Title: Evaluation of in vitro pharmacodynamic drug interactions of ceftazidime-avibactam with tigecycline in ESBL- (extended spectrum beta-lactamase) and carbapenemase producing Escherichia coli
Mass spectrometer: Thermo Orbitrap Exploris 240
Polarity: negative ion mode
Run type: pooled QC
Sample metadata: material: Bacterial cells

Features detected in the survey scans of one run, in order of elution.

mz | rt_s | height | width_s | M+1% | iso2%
73.0296 | 589 | 3.7e5 | 7 | - | -
141.0408 | 589 | 7.3e4 | 13 | - | -
61.0182 | 589 | 2.0e6 | 8 | - | -
140.9944 | 589 | 8.4e4 | 13 | - | -
116.9726 | 590 | 1.2e5 | 3 | - | -
119.9472 | 591 | 2.0e5 | 40 | - | -
230.0397 | 592 | 5.9e5 | 7 | 5 | -
145.0620 | 593 | 1.1e6 | 7 | 5 | -
227.0652 | 593 | 3.3e5 | 7 | 11 | -
179.0563 | 593 | 2.6e5 | 14 | 8 | -
202.0292 | 593 | 7.3e4 | 119 | - | -
89.0245 | 594 | 3.2e5 | 4 | - | -
73.0296 | 595 | 3.8e5 | 4 | - | -
134.8663 | 595 | 9.9e4 | 95 | - | -
116.9726 | 596 | 1.4e5 | 16 | - | -
180.9238 | 596 | 9.2e4 | 48 | - | -
83.0252 | 597 | 4.1e5 | 2 | - | -
142.0204 | 598 | 6.7e5 | 4 | - | -
134.8651 | 598 | 1.7e5 | 98 | - | -
61.0182 | 599 | 2.0e6 | 7 | - | -
132.8680 | 599 | 2.9e5 | 25 | - | -
73.0296 | 599 | 3.8e5 | 3 | - | -
89.0245 | 600 | 3.2e5 | 19 | - | -
130.9924 | 600 | 1.3e5 | 7 | - | -
83.0252 | 601 | 3.8e5 | 8 | - | -
125.0433 | 601 | 3.8e5 | 7 | 5 | -
73.0296 | 601 | 3.7e5 | 3 | - | -
284.1366 | 601 | 1.6e5 | 6 | 10 | -
61.0182 | 601 | 1.9e6 | 4 | - | -
232.9249 | 602 | 8.8e4 | 98 | - | -
73.0296 | 603 | 3.7e5 | 4 | - | -
235.9739 | 603 | 1.4e5 | 137 | - | -
242.0856 | 603 | 1.3e5 | 15 | - | -
108.0425 | 605 | 1.1e6 | 2 | - | -
141.0191 | 605 | 3.1e5 | 2 | - | -
141.0212 | 605 | 9.5e4 | 2 | - | -
73.0296 | 607 | 3.9e5 | 8 | - | -
250.9818 | 607 | 1.3e5 | 55 | - | -
141.0139 | 608 | 9.2e4 | 12 | - | -
278.0007 | 608 | 9.1e4 | 39 | - | -
291.1142 | 608 | 2.4e5 | 8 | - | -
154.0624 | 608 | 1.6e5 | 12 | - | -
354.0522 | 608 | 7.8e4 | 10 | - | -
159.0792 | 608 | 7.3e4 | 14 | - | -
61.0182 | 609 | 2.1e6 | 16 | - | -
77.0286 | 609 | 6.1e5 | 6 | - | -
166.0012 | 609 | 1.8e5 | 9 | - | -
251.0774 | 609 | 1.5e5 | 4 | 11 | -
282.0078 | 609 | 1.1e5 | 6 | - | -
239.0742 | 609 | 1.0e6 | 6 | - | -
190.0457 | 609 | 7.9e5 | 9 | 2 | -
245.0601 | 609 | 5.3e5 | 24 | - | -
272.0487 | 609 | 8.9e4 | 10 | - | -
107.0392 | 610 | 1.1e5 | 6 | - | -
61.0182 | 613 | 2.0e6 | 4 | - | -
127.0014 | 613 | 5.5e5 | 17 | - | -
259.1301 | 614 | 1.2e5 | 6 | 16 | -
73.0296 | 616 | 3.8e5 | 9 | - | -
92.0476 | 616 | 1.7e5 | 69 | - | -
321.0497 | 617 | 1.8e5 | 9 | 13 | -
83.0252 | 619 | 2.8e5 | 16 | - | -
203.0233 | 619 | 1.2e5 | 103 | - | -
377.0924 | 620 | 1.1e5 | 59 | - | -
155.0019 | 622 | 3.5e5 | 71 | - | -
89.0245 | 622 | 3.0e5 | 6 | - | -
142.0204 | 623 | 4.1e5 | 4 | 2 | -
132.8680 | 623 | 2.7e5 | 7 | - | -
155.0019 | 625 | 3.3e5 | 3 | - | -
131.0351 | 625 | 1.7e5 | 4 | - | -
141.0142 | 627 | 7.3e4 | 17 | - | -
131.0351 | 627 | 2.5e5 | 4 | 5 | -
89.0245 | 628 | 2.9e5 | 4 | - | -
237.0618 | 628 | 1.0e5 | 23 | 11 | -
259.1301 | 629 | 1.4e5 | 6 | 13 | -
65.0146 | 629 | 2.0e5 | 41 | - | -
256.1305 | 631 | 4.8e5 | 7 | 10 | -
83.0252 | 631 | 2.9e5 | 4 | - | -
73.0296 | 632 | 4.0e5 | 19 | - | -
134.0474 | 633 | 8.1e4 | 51 | - | -
61.0181 | 633 | 2.0e6 | 4 | - | -
155.0019 | 634 | 3.6e5 | 6 | - | -
83.0252 | 634 | 3.0e5 | 7 | - | -
61.0182 | 635 | 1.9e6 | 5 | - | -
61.0182 | 637 | 2.0e6 | 4 | - | -
155.0019 | 639 | 3.7e5 | 6 | - | -
245.1144 | 639 | 1.1e5 | 6 | 12 | -
83.0252 | 640 | 3.2e5 | 4 | - | -
116.9726 | 641 | 1.0e5 | 17 | - | -
61.0181 | 642 | 1.9e6 | 9 | - | -
73.0296 | 642 | 3.8e5 | 4 | - | -
83.0252 | 643 | 3.1e5 | 9 | - | -
155.0019 | 644 | 4.0e5 | 4 | - | -
131.0351 | 645 | 2.5e5 | 4 | - | -
330.0613 | 647 | 1.2e5 | 7 | 15 | -
134.8948 | 649 | 3.2e5 | 7 | - | -
131.0352 | 649 | 3.0e5 | 4 | 8 | -
276.0233 | 650 | 3.3e5 | 83 | - | -
155.0019 | 652 | 3.9e5 | 4 | - | -
127.0015 | 652 | 3.7e5 | 26 | - | -
131.0352 | 654 | 3.4e5 | 7 | - | -
116.9287 | 654 | 3.6e5 | 27 | - | -
179.0383 | 654 | 1.3e5 | 24 | - | -
73.0296 | 656 | 4.0e5 | 23 | - | -
83.0252 | 656 | 3.1e5 | 8 | - | -
410.5642 | 656 | 2.3e5 | 7 | 27 | -
155.0019 | 656 | 3.7e5 | 3 | 4 | -
245.1145 | 657 | 6.2e5 | 6 | 11 | -
278.0187 | 657 | 1.4e5 | 76 | - | -
288.1203 | 659 | 5.0e5 | 6 | 12 | -
131.0352 | 659 | 3.5e5 | 6 | - | -
132.8680 | 661 | 2.8e5 | 13 | - | -
271.0372 | 661 | 7.6e4 | 7 | - | -
217.0032 | 661 | 7.8e5 | 142 | - | -
249.0553 | 661 | 5.8e5 | 6 | 8 | 5
65.0146 | 661 | 1.7e5 | 28 | - | -
136.8634 | 661 | 7.4e4 | 24 | - | -
83.0252 | 662 | 3.2e5 | 6 | - | -
106.0412 | 662 | 1.2e5 | 2 | - | -
61.0182 | 663 | 2.0e6 | 17 | - | -
155.0020 | 665 | 4.1e5 | 10 | - | -
116.9287 | 666 | 4.1e5 | 11 | - | -
61.0183 | 667 | 2.0e6 | 2 | - | -
132.8680 | 667 | 2.2e5 | 5 | - | -
83.0252 | 669 | 3.1e5 | 2 | - | -
116.9287 | 670 | 4.5e5 | 12 | - | -
155.0019 | 670 | 4.1e5 | 4 | - | -
61.0182 | 671 | 2.1e6 | 3 | - | -
272.8834 | 671 | 1.3e5 | 28 | - | -
83.0252 | 672 | 3.7e5 | 33 | - | -
131.0352 | 672 | 2.7e5 | 28 | - | -
65.0146 | 672 | 1.5e5 | 8 | - | -
208.9348 | 672 | 1.5e5 | 72 | - | -
61.0182 | 673 | 2.1e6 | 3 | - | -
134.8948 | 673 | 9.1e5 | 5 | - | -
268.0863 | 673 | 9.8e4 | 6 | 14 | -
73.0296 | 673 | 4.3e5 | 9 | - | -
410.0622 | 673 | 1.1e5 | 12 | - | -
350.0409 | 673 | 8.0e4 | 13 | - | -
657.1244 | 674 | 9.4e4 | 9 | 34 | -
179.0383 | 675 | 1.7e5 | 54 | - | -
406.0025 | 676 | 4.9e5 | 4 | 13 | 9
653.1395 | 676 | 4.8e5 | 6 | 22 | 4
272.0890 | 676 | 3.5e5 | 6 | 14 | -
613.1601 | 676 | 2.8e5 | 5 | 18 | 10
444.0334 | 676 | 9.8e4 | 10 | - | -
76.5199 | 676 | 9.7e4 | 6 | - | -
61.0181 | 676 | 2.2e6 | 6 | - | -
328.0588 | 676 | 1.1e6 | 11 | 12 | 4
155.0019 | 676 | 5.0e5 | 13 | - | -
307.0746 | 676 | 3.6e5 | 6 | - | -
344.0329 | 676 | 3.3e5 | 10 | - | -
635.1423 | 676 | 2.7e5 | 6 | 28 | -
187.0250 | 676 | 1.8e5 | 4 | - | -
675.1214 | 676 | 1.6e5 | 8 | 22 | -
332.1467 | 676 | 1.1e5 | 5 | - | -
325.9912 | 676 | 7.8e4 | 5 | - | -
245.1144 | 677 | 1.3e6 | 4 | 10 | -
89.0245 | 677 | 3.4e5 | 21 | - | -
288.0663 | 677 | 1.2e5 | 6 | - | -
347.0532 | 677 | 1.2e5 | 7 | - | -
428.0595 | 678 | 3.4e5 | 9 | 13 | -
309.1096 | 678 | 1.0e5 | 6 | - | -
256.1306 | 678 | 7.7e4 | 6 | - | -
73.0296 | 678 | 4.6e5 | 2 | - | -
78.9591 | 679 | 7.2e4 | 16 | - | -
167.8778 | 680 | 8.4e5 | 4 | - | -
169.8774 | 680 | 7.4e5 | 5 | - | -
73.0296 | 680 | 4.4e5 | 12 | - | -
160.9117 | 680 | 3.1e5 | 4 | - | -
158.9120 | 680 | 3.0e5 | 5 | - | -
272.8834 | 680 | 1.2e5 | 6 | - | -
146.9661 | 681 | 9.6e5 | 4 | - | -
169.8749 | 681 | 2.8e5 | 5 | - | -
171.8745 | 681 | 2.4e5 | 6 | - | -
123.9022 | 681 | 1.5e5 | 238 | - | -
208.9348 | 681 | 1.2e5 | 6 | - | -
110.9854 | 681 | 1.0e5 | 9 | - | -
245.0601 | 681 | 7.7e4 | 4 | - | -
176.8435 | 683 | 1.3e5 | 9 | - | -
134.8948 | 684 | 1.6e6 | 12 | - | -
231.0236 | 684 | 2.6e5 | 5 | 6 | -
121.0297 | 684 | 1.3e5 | 47 | - | -
236.0405 | 684 | 1.3e5 | 4 | - | -
73.5676 | 684 | 1.1e5 | 3 | - | -
180.8403 | 684 | 7.2e4 | 6 | - | -
61.0181 | 684 | 2.2e6 | 13 | - | -
200.9866 | 684 | 1.3e5 | 4 | - | -
178.8432 | 684 | 1.0e5 | 7 | - | -
146.0420 | 684 | 8.6e4 | 3 | - | -
116.9287 | 685 | 3.0e5 | 7 | - | -
184.9710 | 685 | 7.6e4 | 3 | - | -
194.9970 | 686 | 2.7e5 | 5 | - | -
147.0494 | 686 | 7.0e5 | 4 | - | -
744.1048 | 686 | 1.5e5 | 8 | 35 | -
406.0025 | 686 | 1.3e5 | 7 | - | -
106.0412 | 686 | 8.5e4 | 4 | - | -
73.5676 | 687 | 2.5e5 | 4 | - | -
662.6032 | 687 | 2.4e5 | 4 | 14 | -
158.9393 | 688 | 3.9e5 | 79 | - | -
75.0088 | 688 | 1.1e5 | 22 | - | -
814.1711 | 688 | 9.8e4 | 6 | 27 | -
309.0400 | 688 | 9.6e4 | 7 | - | -
810.1577 | 688 | 8.1e4 | 6 | 36 | -
102.0562 | 688 | 5.2e5 | 5 | - | -
735.1097 | 688 | 1.3e5 | 4 | 39 | -
146.0697 | 688 | 8.8e4 | 3 | - | -
146.0212 | 688 | 7.6e4 | 11 | - | -
414.5473 | 688 | 7.4e4 | 8 | 47 | -
245.1144 | 689 | 2.3e5 | 11 | 12 | -
306.0404 | 689 | 1.5e5 | 7 | 13 | -
831.1371 | 689 | 1.3e5 | 7 | 33 | -
133.0144 | 689 | 3.1e5 | 17 | - | -
809.1545 | 689 | 2.2e5 | 7 | - | -
184.9710 | 689 | 1.5e5 | 6 | - | -
746.1005 | 689 | 1.3e5 | 4 | - | -
183.9709 | 690 | 1.3e6 | 7 | 4 | 3
128.0355 | 690 | 1.3e6 | 6 | 6 | -
136.0438 | 690 | 1.1e6 | 2 | - | -
150.0594 | 690 | 8.5e5 | 4 | - | -
102.0562 | 690 | 8.0e5 | 3 | 4 | -
187.9843 | 690 | 5.5e5 | 8 | - | -
250.9881 | 690 | 5.2e5 | 8 | - | -
168.0280 | 690 | 4.6e5 | 6 | 6 | -
106.0696 | 690 | 4.5e5 | 6 | - | -
201.9815 | 690 | 2.6e5 | 8 | - | -
331.0553 | 690 | 2.4e5 | 5 | - | -
228.0491 | 690 | 1.6e5 | 7 | 13 | -
165.9603 | 690 | 1.6e5 | 9 | - | -
217.0831 | 690 | 1.5e5 | 6 | - | -
100.9337 | 690 | 1.5e5 | 7 | - | -
404.5590 | 690 | 1.4e5 | 4 | 32 | -
808.1181 | 690 | 1.4e5 | 6 | 25 | -
163.0402 | 690 | 1.2e5 | 4 | - | -
233.0659 | 690 | 8.2e4 | 6 | - | -
147.0494 | 691 | 2.2e6 | 6 | 2 | 2
245.9712 | 691 | 1.3e6 | 8 | 4 | 3
315.0813 | 691 | 9.5e5 | 5 | 13 | -
133.0523 | 691 | 9.0e5 | 6 | - | -
320.0980 | 691 | 7.4e5 | 5 | 7 | -
337.0633 | 691 | 2.8e5 | 6 | 11 | -
132.8680 | 691 | 1.9e5 | 38 | - | -
227.9608 | 691 | 1.5e5 | 8 | - | -
246.9713 | 691 | 1.5e5 | 7 | 20 | -
205.0355 | 691 | 1.3e5 | 12 | - | -
152.0599 | 691 | 1.3e5 | 6 | - | -
205.9949 | 691 | 1.3e5 | 6 | - | -
358.0542 | 691 | 1.3e5 | 6 | - | -
271.0938 | 691 | 1.1e5 | 5 | - | -
169.9738 | 691 | 9.1e4 | 6 | - | -
243.9767 | 691 | 7.8e4 | 8 | - | -
364.0623 | 691 | 7.5e4 | 6 | - | -
134.8951 | 691 | 8.4e5 | 4 | - | -
191.0199 | 691 | 4.0e5 | 11 | 10 | -
342.0802 | 691 | 2.6e5 | 4 | - | -
336.0721 | 691 | 1.7e5 | 5 | - | -
325.1148 | 691 | 1.6e5 | 5 | - | -
353.0374 | 691 | 1.4e5 | 6 | - | -
359.0455 | 691 | 1.0e5 | 5 | - | -
375.0194 | 691 | 7.3e4 | 7 | - | -
173.0447 | 692 | 1.8e5 | 10 | - | -
146.0698 | 692 | 1.2e5 | 3 | - | -
102.0383 | 692 | 1.1e5 | 10 | - | -
98.0248 | 693 | 2.8e5 | 10 | - | -
100.9337 | 693 | 1.3e5 | 6 | - | -
91.0554 | 693 | 8.5e4 | 6 | - | -
310.0958 | 693 | 1.5e5 | 5 | - | -
218.9424 | 693 | 1.0e5 | 9 | - | -
181.0508 | 693 | 9.2e4 | 7 | - | -
133.9919 | 693 | 7.9e4 | 21 | - | -
136.8921 | 694 | 4.2e5 | 3 | - | -
305.0790 | 694 | 3.6e5 | 5 | - | -
165.0195 | 694 | 3.8e5 | 36 | - | -
163.0403 | 694 | 2.6e5 | 5 | 12 | -
327.0611 | 694 | 7.7e4 | 5 | - | -
132.0304 | 695 | 8.0e5 | 7 | 5 | -
135.0405 | 695 | 3.1e5 | 9 | - | -
180.9910 | 695 | 1.4e5 | 9 | - | -
132.9004 | 695 | 9.5e4 | 16 | - | -
304.9792 | 695 | 9.1e4 | 18 | - | -
111.0201 | 695 | 9.0e4 | 14 | - | -
91.0506 | 696 | 3.4e5 | 8 | - | -
119.0171 | 696 | 2.7e5 | 89 | - | -
235.9691 | 696 | 2.1e5 | 6 | - | -
145.9827 | 696 | 1.1e5 | 6 | - | -
178.8432 | 696 | 7.7e4 | 31 | - | -
295.0767 | 696 | 6.7e5 | 6 | - | -
311.0507 | 696 | 1.3e5 | 6 | - | -
127.9722 | 696 | 8.1e4 | 5 | - | -
317.0588 | 696 | 7.5e4 | 6 | - | -
218.0469 | 697 | 9.9e4 | 9 | - | -
291.0633 | 697 | 9.2e4 | 6 | - | -
194.9060 | 698 | 2.1e6 | 18 | - | -
134.8948 | 698 | 1.8e6 | 12 | - | -
195.9060 | 698 | 3.1e5 | 18 | - | -
274.1046 | 698 | 8.3e4 | 10 | - | -
236.9530 | 698 | 5.0e5 | 25 | - | -
240.0289 | 698 | 9.1e4 | 12 | - | -
103.0038 | 698 | 8.0e4 | 29 | - | -
136.8918 | 699 | 5.6e5 | 14 | - | -
251.9847 | 699 | 1.4e5 | 11 | - | -
192.9116 | 699 | 1.1e5 | 17 | - | -
237.9530 | 699 | 7.8e4 | 22 | - | -
61.0182 | 699 | 2.0e6 | 2 | - | -
221.0214 | 699 | 4.8e5 | 11 | - | -
83.0252 | 699 | 3.5e5 | 7 | - | -
61.0182 | 701 | 2.0e6 | 2 | - | -
155.0019 | 701 | 5.2e5 | 5 | - | -
61.0183 | 704 | 2.0e6 | 3 | - | -
231.0988 | 704 | 1.0e6 | 5 | 9 | -
188.0566 | 704 | 1.3e5 | 10 | - | -
243.0624 | 704 | 8.9e4 | 10 | - | -
345.0109 | 704 | 8.5e4 | 6 | - | -
134.8948 | 704 | 1.3e6 | 13 | - | -
155.0019 | 705 | 5.1e5 | 21 | - | -
116.9287 | 706 | 5.8e5 | 13 | - | -
111.0201 | 706 | 9.3e4 | 3 | - | -
83.0252 | 707 | 3.5e5 | 5 | - | -
117.0195 | 708 | 1.4e6 | 3 | - | -
96.9698 | 708 | 8.4e4 | 21 | - | -
73.0296 | 708 | 7.1e5 | 9 | - | -
172.9581 | 708 | 1.9e5 | 18 | - | -
111.0202 | 708 | 7.6e4 | 5 | - | -
61.0182 | 709 | 2.0e6 | 4 | - | -
141.0190 | 709 | 9.1e4 | 4 | - | -
83.0252 | 711 | 3.0e5 | 16 | - | -
145.0508 | 713 | 1.1e5 | 11 | - | -
160.0617 | 713 | 8.8e4 | 5 | - | -
174.0410 | 713 | 3.6e5 | 6 | 6 | -
146.9661 | 714 | 1.8e6 | 14 | - | -
221.0045 | 714 | 1.1e5 | 14 | - | -
236.9784 | 716 | 7.6e4 | 13 | - | -
99.0089 | 716 | 7.8e5 | 6 | - | -
316.9660 | 719 | 1.6e5 | 7 | - | -
99.0089 | 719 | 1.3e6 | 5 | 4 | -
201.9971 | 719 | 1.2e6 | 7 | 4 | 2
257.0281 | 719 | 9.3e5 | 5 | 9 | -
273.0020 | 719 | 2.2e5 | 5 | 17 | -
199.0226 | 719 | 1.8e5 | 8 | - | -
106.0413 | 719 | 1.2e5 | 3 | - | -
397.0374 | 719 | 1.1e5 | 3 | - | -
174.9781 | 719 | 8.3e4 | 7 | - | -
217.9449 | 719 | 8.0e4 | 8 | - | -
61.0182 | 720 | 2.2e6 | 19 | - | -
216.9448 | 720 | 7.3e5 | 7 | 5 | -
279.0100 | 720 | 2.0e5 | 6 | - | -
300.9919 | 720 | 1.7e5 | 6 | - | -
294.9839 | 720 | 1.1e5 | 6 | - | -
214.9876 | 720 | 8.1e4 | 8 | - | -
171.0066 | 721 | 2.8e5 | 6 | - | -
401.0164 | 723 | 1.7e5 | 9 | 12 | -
145.0144 | 724 | 8.8e5 | 2 | - | -
229.0121 | 724 | 2.6e5 | 6 | 8 | -
96.9697 | 724 | 1.2e5 | 2 | - | -
60.0186 | 724 | 9.8e4 | 4 | - | -
347.0404 | 725 | 3.4e5 | 6 | 15 | -
210.9318 | 725 | 9.0e4 | 24 | - | -
101.0245 | 726 | 4.2e5 | 5 | 4 | -
134.8948 | 726 | 8.1e5 | 5 | - | -
302.5338 | 726 | 2.9e5 | 6 | 24 | -
65.0146 | 726 | 1.8e5 | 26 | - | -
644.0301 | 726 | 1.2e5 | 6 | 19 | -
168.9910 | 726 | 7.4e4 | 7 | - | -
628.0562 | 727 | 3.9e5 | 6 | 17 | 4
286.9122 | 727 | 8.5e4 | 24 | - | -
158.9393 | 728 | 2.3e5 | 27 | - | -
313.9312 | 728 | 1.2e5 | 26 | - | -
278.0007 | 728 | 1.0e5 | 28 | - | -
134.8950 | 729 | 5.7e5 | 3 | - | -
155.0019 | 730 | 4.8e5 | 4 | - | -
179.0383 | 730 | 1.5e5 | 24 | - | -
131.0351 | 730 | 2.2e5 | 15 | 6 | -
83.0251 | 731 | 3.5e5 | 5 | - | -
306.0499 | 731 | 3.5e5 | 8 | 10 | -
146.9661 | 732 | 1.8e6 | 7 | - | -
116.9287 | 732 | 4.1e5 | 4 | - | -
243.0988 | 732 | 2.5e5 | 6 | 13 | -
117.0195 | 733 | 1.0e6 | 4 | - | -
119.9471 | 734 | 9.5e4 | 21 | - | -
147.0301 | 735 | 5.7e5 | 3 | - | -
172.9581 | 735 | 2.2e5 | 23 | - | -
83.0252 | 736 | 3.4e5 | 3 | - | -
247.0937 | 736 | 1.6e5 | 6 | 14 | -
179.0383 | 736 | 1.4e5 | 7 | - | -
147.0300 | 737 | 1.8e6 | 2 | - | -
116.9287 | 737 | 4.1e5 | 13 | - | -
73.0296 | 738 | 4.8e5 | 4 | - | -
134.8650 | 739 | 1.2e5 | 32 | - | -
155.0019 | 740 | 5.1e5 | 9 | - | -
132.8680 | 741 | 2.2e5 | 14 | - | -
208.9348 | 741 | 2.1e5 | 24 | - | -
562.0483 | 741 | 1.8e5 | 5 | 23 | -
250.9818 | 741 | 1.4e5 | 26 | - | -
232.0077 | 741 | 1.0e5 | 9 | - | -
134.8663 | 741 | 7.5e4 | 28 | - | -
383.0529 | 742 | 1.2e6 | 8 | 3 | -
606.0745 | 742 | 2.6e5 | 5 | 19 | -
766.1076 | 742 | 2.3e5 | 9 | 25 | 7
401.5292 | 742 | 1.1e5 | 8 | 28 | -
788.0898 | 742 | 9.7e4 | 7 | 27 | -
196.9945 | 742 | 8.5e4 | 24 | - | -
